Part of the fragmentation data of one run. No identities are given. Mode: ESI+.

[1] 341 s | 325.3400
'91.060','17';
'97.074','23';
'111.087','13';
'111.117','21';
'123.119','14';
'125.107','14';
'141.101','13';
'143.106','13';
'161.128','13';
'167.141','13';
'201.181','18';
'205.200','13';
'261.243','13';
'267.267','20';
'268.275','18';
'277.260','14';
'281.291','27';
'282.311','14';
'285.277','100';
'286.281','35';
'296.317','13';
'303.286','42'

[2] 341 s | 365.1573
'149.060','42';
'162.007','42';
'175.149','38';
'243.099','59';
'248.131','36';
'267.151','36';
'307.262','40';
'325.142','36';
'327.158','40';
'349.259','36';
'358.229','57';
'363.159','100'

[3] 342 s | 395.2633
'94.026','58';
'133.082','58';
'141.160','48';
'177.094','55';
'191.149','50';
'195.067','52';
'198.086','52';
'199.173','48';
'205.120','55';
'212.897','48';
'218.148','48';
'239.144','52';
'271.150','55';
'295.015','50';
'335.268','50';
'340.310','50';
'359.253','58';
'369.126','60';
'377.330','60';
'379.309','100';
'388.193','50';
'393.218','50'

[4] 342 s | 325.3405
'98.081','49';
'111.979','39';
'129.076','39';
'141.102','51';
'142.946','42';
'147.120','35';
'174.986','39';
'175.107','40';
'179.174','37';
'195.103','37';
'211.132','35';
'231.172','39';
'265.256','39';
'279.253','39';
'281.299','81';
'282.299','49';
'283.214','40';
'285.278','100';
'291.267','37';
'296.296','42';
'307.223','39';
'309.300','37'

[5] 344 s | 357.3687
'105.038','8';
'141.129','8';
'153.097','8';
'163.075','65';
'180.187','10';
'183.105','8';
'192.112','10';
'215.067','8';
'263.234','7';
'280.266','8';
'296.294','100';
'297.299','27';
'298.275','8';
'311.191','10';
'317.166','6';
'339.259','5';
'339.750','10';
'340.146','8';
'340.325','7';
'341.232','8';
'355.370','9'

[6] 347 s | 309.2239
'95.049','5';
'108.020','5';
'110.104','4';
'122.990','5';
'127.081','5';
'135.081','5';
'153.091','10';
'163.074','15';
'165.090','16';
'171.100','13';
'177.128','5';
'186.934','4';
'245.186','6';
'263.200','21';
'264.203','9';
'273.185','6';
'275.165','5';
'289.135','4';
'291.196','100';
'292.200','16';
'293.209','8';
'307.093','11'

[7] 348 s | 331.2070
'91.054','8';
'105.034','10';
'124.088','8';
'136.931','8';
'139.148','7';
'149.036','8';
'149.060','100';
'150.059','24';
'151.094','8';
'215.102','9';
'220.156','11';
'233.229','8';
'284.199','8';
'289.153','59';
'290.154','13';
'293.225','8';
'295.237','7';
'307.163','5';
'308.158','8';
'313.155','8'

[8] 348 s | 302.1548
'105.033','34';
'106.036','9';
'125.060','7';
'140.969','6';
'163.075','100';
'164.078','25';
'193.120','6';
'232.041','6';
'258.261','7';
'261.176','5';
'265.260','6';
'276.870','7';
'282.285','5'

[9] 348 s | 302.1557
'97.026','3';
'105.035','13';
'109.103','4';
'113.053','4';
'137.056','4';
'139.115','3';
'161.101','3';
'163.076','100';
'164.078','12';
'219.216','4';
'222.884','4';
'228.129','4';
'258.251','4';
'259.252','4';
'264.166','4';
'267.164','3';
'285.288','4';
'286.132','4';
'300.294','4'

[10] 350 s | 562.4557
'177.112','28';
'227.209','27';
'337.103','24';
'340.352','33';
'360.308','36';
'361.307','31';
'380.263','20';
'402.362','19';
'416.232','17';
'416.372','17';
'463.255','24';
'468.316','18';
'503.353','17';
'511.337','20';
'512.003','21';
'545.310','17';
'553.911','100';
'554.411','100';
'554.915','59';
'555.417','27';
'557.865','19';
'560.491','25'

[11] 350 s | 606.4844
'133.087','38';
'227.202','33';
'284.195','22';
'337.107','51';
'338.111','34';
'407.268','24';
'423.184','24';
'430.392','31';
'477.841','22';
'496.806','24';
'497.315','22';
'510.106','22';
'513.250','22';
'565.399','23';
'581.887','22';
'597.935','100';
'598.434','88';
'599.447','31';
'600.894','23';
'603.915','22';
'604.379','36';
'604.569','22'

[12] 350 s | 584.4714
'95.091','24';
'114.110','30';
'121.064','21';
'127.042','23';
'156.071','21';
'177.118','26';
'219.151','21';
'245.122','24';
'324.769','23';
'340.350','28';
'344.318','38';
'346.160','26';
'371.226','27';
'383.258','23';
'411.088','21';
'416.366','33';
'427.280','21';
'495.316','22';
'561.490','22';
'575.921','100';
'576.427','77';
'576.923','33'

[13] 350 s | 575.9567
'133.085','100';
'227.201','93';
'261.109','85';
'266.177','60';
'286.277','57';
'296.347','63';
'312.269','65';
'365.206','65';
'402.352','60';
'468.311','63';
'502.385','60';
'535.834','60';
'542.890','60';
'543.378','57';
'543.899','60';
'562.340','63';
'568.021','73';
'571.058','63';
'572.042','65';
'572.435','60';
'572.898','60';
'573.393','100'

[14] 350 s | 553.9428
'177.115','82';
'214.086','44';
'227.131','48';
'227.196','100';
'237.165','76';
'263.017','52';
'276.152','54';
'289.773','54';
'292.225','58';
'296.328','60';
'324.776','44';
'330.314','44';
'336.237','44';
'340.354','70';
'374.339','48';
'375.332','60';
'389.797','54';
'510.883','52';
'537.335','46';
'543.334','46';
'547.675','46';
'550.890','80'

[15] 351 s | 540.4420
'169.103','9';
'227.199','14';
'325.275','10';
'327.721','8';
'336.239','13';
'341.362','12';
'347.803','10';
'446.372','9';
'498.504','12';
'510.004','19';
'511.931','9';
'515.875','10';
'519.004','19';
'521.336','12';
'522.346','10';
'530.266','9';
'531.897','100';
'532.402','58';
'532.457','10';
'532.907','25';
'533.414','12';
'538.700','10'

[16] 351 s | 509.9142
'107.086','51';
'116.109','51';
'133.085','85';
'199.145','57';
'242.146','49';
'259.089','51';
'259.236','53';
'267.151','55';
'289.749','57';
'296.329','57';
'304.702','49';
'340.350','51';
'360.320','72';
'361.265','51';
'368.790','57';
'388.356','68';
'390.809','100';
'417.364','62';
'457.360','55';
'476.856','49';
'487.874','57';
'508.340','72'

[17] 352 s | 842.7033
'102.094','19';
'116.109','38';
'153.087','19';
'156.103','23';
'227.204','24';
'248.192','34';
'267.180','21';
'282.312','30';
'296.327','100';
'297.342','29';
'365.141','23';
'379.260','21';
'397.231','20';
'424.291','23';
'468.319','30';
'503.313','20';
'549.407','20';
'602.860','20';
'618.420','25';
'698.414','27';
'827.853','20';
'840.524','25'

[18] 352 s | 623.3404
'133.088','71';
'147.115','60';
'155.111','60';
'162.071','63';
'177.118','69';
'221.112','69';
'227.196','60';
'227.217','57';
'233.229','57';
'245.072','57';
'246.134','60';
'261.109','57';
'296.341','69';
'325.138','100';
'333.196','57';
'358.369','66';
'413.296','71';
'415.255','71';
'477.368','89';
'620.368','60';
'621.081','60';
'621.406','69'

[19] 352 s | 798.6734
'201.015','62';
'220.159','56';
'236.156','59';
'292.199','69';
'296.334','82';
'297.332','80';
'322.220','100';
'327.286','54';
'333.171','64';
'337.164','64';
'337.242','59';
'380.262','90';
'472.337','64';
'518.320','100';
'519.323','95';
'575.356','64';
'602.293','54';
'743.439','72';
'791.491','54';
'795.559','62';
'796.424','54';
'796.497','77'

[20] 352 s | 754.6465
'157.073','33';
'205.867','33';
'220.135','36';
'227.197','57';
'249.062','41';
'265.101','35';
'282.314','32';
'292.217','67';
'296.333','100';
'297.333','48';
'313.162','32';
'336.237','54';
'365.156','36';
'445.247','43';
'468.306','33';
'488.431','43';
'509.236','33';
'531.342','44';
'594.313','36';
'639.816','36';
'682.429','36';
'751.417','52'

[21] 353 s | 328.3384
'101.058','5';
'135.118','5';
'139.147','6';
'149.058','6';
'196.176','5';
'203.174','4';
'207.067','4';
'207.112','4';
'267.200','6';
'268.273','4';
'280.293','7';
'281.298','6';
'285.279','18';
'286.285','6';
'289.158','4';
'292.301','14';
'293.211','6';
'303.288','6';
'310.310','100';
'311.164','6';
'311.312','28';
'326.340','4'

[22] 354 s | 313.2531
'91.052','14';
'105.033','33';
'106.087','18';
'110.106','17';
'149.026','12';
'149.060','100';
'150.031','12';
'150.063','13';
'151.067','12';
'161.095','13';
'163.148','13';
'173.140','13';
'185.086','16';
'189.109','13';
'223.169','15';
'248.091','13';
'249.222','12';
'252.207','12';
'279.228','26';
'281.193','14';
'293.252','13';
'297.239','18'

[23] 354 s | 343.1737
'105.034','38';
'106.036','3';
'109.105','4';
'110.069','3';
'163.076','100';
'164.079','13';
'183.100','3';
'241.200','4';
'296.294','3';
'341.250','4';
'341.357','5'

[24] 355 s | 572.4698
'98.983','12';
'133.086','19';
'134.089','12';
'155.105','11';
'177.110','19';
'221.135','19';
'228.129','11';
'229.215','23';
'251.078','10';
'273.243','18';
'313.276','41';
'314.274','13';
'335.072','17';
'365.134','17';
'367.230','10';
'399.241','20';
'415.254','28';
'554.386','12';
'555.283','13';
'555.312','19';
'555.410','100';
'556.421','30'

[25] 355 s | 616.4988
'117.070','10';
'161.116','14';
'169.106','9';
'177.112','22';
'185.191','15';
'196.165','9';
'221.140','28';
'229.214','32';
'265.165','16';
'273.242','33';
'309.189','26';
'365.136','12';
'415.253','19';
'415.506','9';
'425.839','9';
'459.275','13';
'466.303','10';
'511.391','11';
'599.435','100';
'600.442','48';
'601.432','18';
'610.958','14'

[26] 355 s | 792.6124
'95.085','33';
'137.056','32';
'147.122','28';
'181.005','29';
'185.193','31';
'191.108','28';
'265.169','28';
'273.249','32';
'338.860','29';
'365.127','61';
'398.782','28';
'431.309','28';
'441.112','29';
'447.289','29';
'450.102','38';
'485.292','29';
'588.468','29';
'627.325','31';
'628.860','29';
'775.542','100';
'776.545','39';
'790.597','47'

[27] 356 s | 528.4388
'117.098','4';
'133.084','11';
'139.110','6';
'141.166','8';
'142.170','4';
'163.075','5';
'177.113','11';
'185.190','7';
'189.041','4';
'221.137','15';
'229.217','12';
'265.164','4';
'273.241','13';
'359.793','4';
'363.221','7';
'371.225','18';
'372.231','6';
'468.362','5';
'493.383','5';
'511.386','100';
'512.384','30';
'513.388','7'

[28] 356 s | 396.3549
'105.033','5';
'133.086','50';
'134.091','7';
'141.164','22';
'143.082','5';
'145.072','5';
'151.098','5';
'177.113','38';
'185.189','11';
'221.133','6';
'229.218','18';
'230.221','5';
'239.150','56';
'240.151','10';
'247.243','5';
'291.254','7';
'296.294','5';
'298.285','5';
'338.351','5';
'379.304','100';
'380.308','46';
'381.304','6'

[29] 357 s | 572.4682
'133.086','31';
'141.157','17';
'177.110','38';
'201.133','14';
'219.993','15';
'227.126','19';
'229.218','19';
'257.721','17';
'273.238','18';
'382.317','15';
'399.238','25';
'415.251','21';
'437.354','16';
'467.356','16';
'511.392','17';
'553.332','24';
'555.408','100';
'556.416','59';
'558.429','20';
'566.921','35';
'567.415','26';
'570.429','22'

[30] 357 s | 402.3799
'111.078','8';
'120.025','11';
'134.061','8';
'136.921','9';
'199.128','8';
'203.084','8';
'233.129','8';
'240.234','11';
'268.156','10';
'283.261','100';
'284.263','38';
'285.269','8';
'315.195','8';
'328.214','8';
'343.188','8';
'353.818','8';
'355.147','15';
'357.177','8';
'373.155','8';
'378.153','8';
'378.215','8';
'381.194','8'

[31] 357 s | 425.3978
'95.085','7';
'107.083','7';
'117.109','7';
'121.101','7';
'142.075','6';
'155.108','8';
'160.137','6';
'207.190','7';
'239.132','8';
'261.967','6';
'263.992','6';
'273.972','7';
'277.200','8';
'297.232','7';
'314.176','7';
'322.309','100';
'323.314','28';
'324.314','11';
'380.191','11';
'422.951','8';
'423.274','7';
'423.338','10'

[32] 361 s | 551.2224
'97.102','8';
'105.032','26';
'107.090','8';
'115.959','8';
'144.011','8';
'145.099','8';
'149.060','100';
'150.062','8';
'151.072','8';
'153.094','8';
'177.128','11';
'193.088','36';
'217.201','8';
'295.237','8';
'333.715','9';
'341.102','21';
'382.301','9';
'519.027','10';
'526.518','9';
'545.389','10';
'546.415','9';
'549.346','18'

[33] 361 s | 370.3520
'106.051','40';
'106.086','60';
'139.082','43';
'165.127','38';
'169.129','40';
'174.004','42';
'183.137','40';
'219.218','38';
'252.232','45';
'253.212','36';
'266.216','40';
'279.233','30';
'295.028','43';
'295.247','42';
'309.277','100';
'311.328','36';
'327.196','40';
'337.281','40';
'352.286','36';
'353.268','55';
'355.075','45';
'356.287','38'

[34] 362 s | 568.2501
'105.034','27';
'125.118','9';
'133.085','6';
'149.021','7';
'149.060','100';
'150.062','17';
'169.202','10';
'193.085','49';
'194.087','15';
'195.139','6';
'268.263','7';
'337.781','6';
'341.101','65';
'342.104','20';
'359.111','7';
'363.252','6';
'385.124','8';
'399.241','19';
'472.155','7';
'510.394','7';
'553.335','9';
'566.339','11'

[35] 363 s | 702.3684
'105.034','19';
'163.075','51';
'164.078','5';
'343.154','21';
'344.157','4';
'360.180','4';
'361.236','3';
'365.136','100'

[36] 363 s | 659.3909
'133.083','8';
'147.117','7';
'163.074','9';
'164.077','8';
'235.155','7';
'253.098','8';
'309.283','7';
'317.140','8';
'317.216','10';
'319.271','9';
'352.201','7';
'363.176','9';
'365.137','100';
'366.141','24';
'370.124','8';
'371.099','8';
'401.100','8';
'466.183','9';
'493.265','8';
'517.054','8';
'574.198','8';
'603.196','8'

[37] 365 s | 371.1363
'105.034','73';
'106.036','13';
'112.086','7';
'125.131','9';
'148.064','7';
'163.075','100';
'164.077','18';
'165.081','7';
'170.991','7';
'194.027','8';
'219.030','7';
'223.008','9';
'263.243','8';
'283.263','62';
'284.263','9';
'293.041','12';
'309.091','7';
'310.098','15';
'311.047','8';
'341.018','7';
'368.145','10';
'369.358','8'

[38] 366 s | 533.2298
'105.033','17';
'106.038','8';
'121.101','6';
'163.076','20';
'179.003','6';
'195.172','8';
'219.177','6';
'301.107','7';
'307.241','7';
'341.068','10';
'362.020','7';
'362.127','100';
'363.139','12';
'370.087','12';
'381.100','13';
'399.112','9';
'402.128','8';
'476.108','7';
'503.137','26';
'504.136','9';
'514.349','9';
'521.146','8'

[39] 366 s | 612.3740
'101.058','14';
'105.034','22';
'111.044','8';
'135.083','7';
'137.094','7';
'177.091','100';
'178.089','8';
'201.111','15';
'265.140','7';
'272.142','9';
'273.170','23';
'354.218','7';
'377.198','36';
'378.199','15';
'401.215','42';
'413.943','8';
'463.238','8';
'473.273','11';
'474.278','14';
'575.298','9';
'578.298','8';
'595.311','16'

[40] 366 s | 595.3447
'105.032','22';
'109.103','10';
'111.043','17';
'129.054','15';
'138.101','9';
'151.147','9';
'177.090','100';
'178.095','19';
'201.112','11';
'227.126','13';
'273.171','37';
'274.173','11';
'377.195','46';
'378.199','10';
'397.220','15';
'401.214','46';
'402.223','13';
'405.208','11';
'473.266','13';
'505.234','11';
'577.296','28';
'578.298','16'

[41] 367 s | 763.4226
'146.980','6';
'203.048','4';
'221.053','8';
'321.142','4';
'365.135','11';
'366.138','5';
'421.231','100';
'422.235','20';
'423.235','6'

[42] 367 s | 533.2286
'105.032','16';
'163.076','11';
'277.074','3';
'301.030','4';
'301.108','5';
'362.128','100';
'363.131','20';
'364.135','3';
'381.099','6';
'399.112','19';
'400.114','4';
'503.134','16';
'504.138','8';
'521.156','3';
'522.161','3'

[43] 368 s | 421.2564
'117.068','40';
'117.085','33';
'163.074','58';
'164.078','30';
'185.131','37';
'197.968','32';
'203.044','33';
'239.166','35';
'251.049','32';
'279.157','40';
'321.146','100';
'322.149','32';
'365.139','37';
'379.217','35';
'404.247','27';
'418.354','25';
'419.222','33'

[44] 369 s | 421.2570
'97.069','82';
'142.075','71';
'163.146','68';
'165.084','89';
'179.116','71';
'187.152','71';
'200.922','82';
'221.965','71';
'226.963','71';
'233.184','86';
'242.186','71';
'272.238','86';
'277.180','79';
'279.147','75';
'321.141','100';
'340.677','68';
'365.132','46';
'387.191','68';
'419.204','50'

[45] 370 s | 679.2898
'177.120','5';
'203.024','5';
'203.106','5';
'289.167','5';
'290.169','5';
'335.227','5';
'337.106','39';
'338.104','16';
'339.193','5';
'355.218','7';
'364.757','5';
'365.136','100';
'366.138','34';
'367.137','7';
'444.329','5';
'455.317','5';
'483.284','5';
'507.326','6';
'535.208','5';
'544.284','5';
'664.407','7';
'677.389','6'

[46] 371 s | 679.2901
'106.033','7';
'145.108','8';
'155.108','8';
'205.103','7';
'219.864','7';
'252.166','8';
'267.112','8';
'277.098','8';
'295.230','7';
'302.759','8';
'309.136','9';
'313.226','7';
'337.105','36';
'338.106','14';
'365.135','100';
'366.138','21';
'367.136','8';
'508.895','8';
'539.965','8';
'598.435','7';
'676.477','8';
'677.444','7'

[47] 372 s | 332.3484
'91.054','12';
'92.058','8';
'105.033','29';
'123.116','6';
'131.972','7';
'133.089','6';
'141.169','7';
'143.035','8';
'149.023','34';
'149.060','100';
'150.062','10';
'195.100','6';
'206.091','6';
'240.270','38';
'241.268','4';
'247.052','7';
'273.150','6';
'291.159','7';
'313.261','7';
'325.963','7';
'330.314','6'

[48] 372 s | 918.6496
'227.201','17';
'238.954','10';
'247.933','19';
'250.910','17';
'319.933','16';
'321.929','24';
'342.921','11';
'411.941','11';
'433.944','25';
'451.959','12';
'453.952','26';
'523.957','10';
'545.958','15';
'563.967','11';
'565.967','37';
'655.967','10';
'657.970','20';
'675.979','10';
'677.977','87';
'678.979','14';
'789.989','100';
'790.988','21'

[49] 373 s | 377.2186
'91.054','14';
'195.100','6';
'229.197','6';
'279.266','7';
'297.242','100';
'298.243','18';
'299.256','7';
'300.259','6';
'335.126','23';
'336.122','5';
'343.218','6';
'356.216','7';
'361.304','4';
'375.282','6';
'375.367','7'

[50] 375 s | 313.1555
'91.054','30';
'92.056','5';
'105.030','4';
'121.028','11';
'135.046','3';
'141.971','3';
'149.023','100';
'149.060','8';
'150.027','15';
'151.023','3';
'205.088','8';
'263.228','5';
'277.214','6'

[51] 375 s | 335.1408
'91.056','31';
'106.033','18';
'133.087','18';
'149.056','29';
'188.110','20';
'250.080','18';
'271.900','18';
'295.160','29';
'314.141','19';
'314.254','26';
'317.278','19';
'320.213','19';
'332.331','47';
'333.196','19';
'333.334','100'

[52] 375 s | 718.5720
'109.099','28';
'133.084','50';
'227.145','29';
'243.230','31';
'255.224','28';
'260.159','27';
'287.253','38';
'309.196','27';
'310.999','31';
'313.153','28';
'333.312','27';
'353.218','44';
'365.137','49';
'423.270','28';
'510.349','27';
'544.275','29';
'680.399','35';
'701.506','100';
'702.501','32';
'707.946','27';
'715.328','28';
'716.030','31'

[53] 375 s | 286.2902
'110.106','5';
'113.059','4';
'123.118','3';
'135.117','3';
'163.153','3';
'245.147','4';
'268.264','9';
'269.257','3';
'284.332','100'

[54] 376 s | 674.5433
'188.140','16';
'189.047','22';
'209.158','19';
'243.233','21';
'249.135','16';
'255.230','15';
'257.236','17';
'265.159','22';
'267.236','15';
'287.260','41';
'310.350','16';
'327.207','18';
'332.210','20';
'335.129','36';
'337.097','21';
'341.162','15';
'365.138','100';
'366.131','24';
'388.393','15';
'657.486','56';
'658.478','42';
'659.473','17'

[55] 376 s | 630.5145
'97.069','11';
'111.120','11';
'120.959','12';
'133.086','15';
'177.111','24';
'221.138','17';
'243.227','19';
'255.229','13';
'283.167','14';
'287.260','11';
'288.262','12';
'303.227','14';
'319.222','14';
'335.124','12';
'337.101','16';
'343.163','11';
'459.276','29';
'613.453','100';
'614.455','33';
'615.463','13';
'616.457','11';
'628.321','12'

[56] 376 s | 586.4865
'114.091','9';
'119.090','9';
'133.087','15';
'177.113','26';
'221.136','19';
'227.142','10';
'238.251','9';
'243.228','10';
'272.746','9';
'280.231','10';
'287.256','21';
'294.759','9';
'301.135','14';
'316.780','11';
'319.223','13';
'331.283','9';
'415.253','26';
'510.452','10';
'569.426','100';
'570.428','40';
'571.362','9';
'584.399','11'

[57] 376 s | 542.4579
'107.053','9';
'116.114','9';
'117.092','9';
'133.085','43';
'146.113','10';
'161.121','9';
'177.113','29';
'187.122','11';
'261.106','11';
'265.166','22';
'287.259','14';
'313.306','9';
'371.230','13';
'437.202','14';
'463.297','11';
'466.238','11';
'467.236','9';
'498.499','17';
'499.004','9';
'525.398','100';
'526.403','45';
'527.410','12'

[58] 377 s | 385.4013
'111.041','4';
'167.142','4';
'178.133','4';
'198.189','4';
'209.192','6';
'267.245','4';
'277.154','4';
'293.157','5';
'314.137','4';
'324.326','100';
'325.327','17';
'344.335','4';
'350.758','4';
'383.303','4'

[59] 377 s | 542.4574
'133.085','18';
'155.179','9';
'175.097','7';
'177.112','14';
'221.139','18';
'243.231','21';
'261.113','7';
'262.116','8';
'265.161','11';
'287.258','16';
'369.806','7';
'371.224','24';
'423.228','7';
'437.199','9';
'505.355','6';
'507.339','6';
'507.500','7';
'525.399','100';
'526.398','24';
'527.371','7';
'527.405','9';
'528.419','8'

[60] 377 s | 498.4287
'133.086','22';
'177.111','19';
'178.117','5';
'195.125','7';
'221.139','11';
'222.140','6';
'243.233','33';
'244.232','8';
'270.247','5';
'283.179','10';
'285.346','5';
'287.258','16';
'324.773','6';
'327.204','17';
'349.293','7';
'375.193','6';
'437.347','15';
'455.153','6';
'457.153','6';
'481.373','100';
'482.377','35';
'483.384','8'

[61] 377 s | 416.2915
'133.085','8';
'141.111','4';
'151.096','21';
'319.283','100';
'320.286','18';
'321.290','4';
'336.314','3';
'414.330','4'

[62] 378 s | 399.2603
'89.058','6';
'105.070','6';
'107.073','6';
'123.114','5';
'133.086','27';
'145.101','5';
'151.097','100';
'152.103','6';
'165.071','6';
'169.046','5';
'169.190','6';
'173.121','5';
'215.026','7';
'257.247','10';
'263.185','5';
'265.198','6';
'319.283','91';
'320.291','29';
'355.701','6';
'385.960','7';
'397.243','7';
'397.361','8'

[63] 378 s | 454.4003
'95.085','5';
'117.092','8';
'133.086','23';
'151.101','5';
'155.111','5';
'155.176','5';
'177.111','15';
'199.205','12';
'221.134','8';
'225.916','5';
'239.149','17';
'243.235','21';
'283.174','42';
'284.174','9';
'287.253','7';
'288.260','6';
'371.165','7';
'373.211','8';
'437.348','100';
'438.351','34';
'439.356','7';
'440.350','6'

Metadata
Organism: Homo sapiens
MS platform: maXis
Material: skin swab
Title: Topobiographical molecular analysis of human skin
Accession: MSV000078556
